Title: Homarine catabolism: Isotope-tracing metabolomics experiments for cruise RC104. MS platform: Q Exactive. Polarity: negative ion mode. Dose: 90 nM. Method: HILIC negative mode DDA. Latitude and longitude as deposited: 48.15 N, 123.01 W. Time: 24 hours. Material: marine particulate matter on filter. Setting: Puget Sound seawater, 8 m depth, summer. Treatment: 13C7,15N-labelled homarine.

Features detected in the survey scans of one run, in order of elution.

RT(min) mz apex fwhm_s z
24.62 175.025 6.6e4 8 -
24.62 124.998 5.8e4 27 -
24.62 100.022 5.4e4 55 -
24.62 108.008 5.3e4 29 -
24.62 142.050 4.8e4 43 -
24.62 145.024 4.7e4 10 -
24.62 110.036 4.6e4 17 -
24.62 121.014 4.3e4 55 -
24.63 124.003 6.9e4 14 -
24.63 193.036 5.1e4 37 -
24.63 199.062 4.9e4 8 -
24.63 204.052 4.3e4 23 -
24.63 124.022 4.2e4 14 -
24.65 99.007 7.9e4 21 -
24.65 174.030 6.4e4 35 -
24.65 186.051 5.4e4 11 -
24.65 185.046 5.2e4 75 -
24.65 212.237 3.7e4 19 -
24.65 113.023 3.6e4 9 -
24.67 206.056 6.7e4 31 -
24.67 178.025 6.6e4 33 -
24.67 147.019 5.8e4 12 -
24.67 173.056 5.4e4 20 -
24.67 143.035 4.0e4 6 -
24.70 98.043 7.9e4 39 -
24.70 77.013 6.4e4 15 -
24.70 219.052 5.6e4 27 -
24.70 89.034 5.6e4 32 -
24.71 112.022 6.7e4 36 -
24.71 129.066 4.4e4 8 -
24.71 106.048 3.7e4 5 -
24.73 80.013 6.9e4 35 -
24.73 64.005 4.5e4 10 -
24.73 568.812 3.6e4 13 -
24.75 106.016 7.7e4 5 -
24.75 238.913 7.1e4 14 -
24.75 146.979 6.2e4 9 -
24.77 179.045 7.2e4 20 -
24.77 288.886 5.9e4 12 -
24.78 205.159 5.5e4 13 -
24.78 214.073 4.5e4 28 -
24.78 204.088 4.0e4 11 -
24.80 92.049 8.5e4 70 -
24.80 142.013 6.6e4 36 -
24.80 114.055 5.5e4 18 -
24.80 181.061 5.3e4 12 -
24.80 163.069 4.7e4 9 -
24.81 147.019 7.6e4 8 -
24.81 120.027 7.0e4 15 -
24.81 244.084 6.0e4 8 -
24.81 205.941 5.4e4 10 -
24.83 144.019 8.4e4 6 -
24.83 108.038 7.8e4 5 -
24.83 233.068 7.2e4 13 -
24.83 90.990 7.1e4 7 -
24.83 151.957 7.0e4 8 -
24.83 139.061 6.3e4 8 -
24.83 188.046 5.7e4 39 -
24.84 172.051 7.4e4 11 -
24.86 122.043 8.7e4 26 -
24.86 189.958 8.1e4 30 -
24.86 107.037 7.9e4 14 -
24.86 130.050 7.8e4 17 -
24.86 126.066 7.6e4 20 -
24.86 114.038 7.3e4 19 -
24.86 105.018 6.0e4 21 -
24.86 164.057 5.7e4 10 -
24.87 496.336 8.0e4 8 -
24.87 174.030 6.4e4 9 -
24.87 124.003 6.4e4 7 -
24.87 184.036 6.3e4 30 -
24.89 500.815 8.9e4 12 -
24.89 220.083 7.4e4 44 -
24.89 200.057 6.5e4 8 -
24.89 108.007 4.8e4 9 -
24.91 237.062 5.9e4 8 -
24.93 674.795 5.9e4 5 -
24.95 208.072 7.1e4 26 -
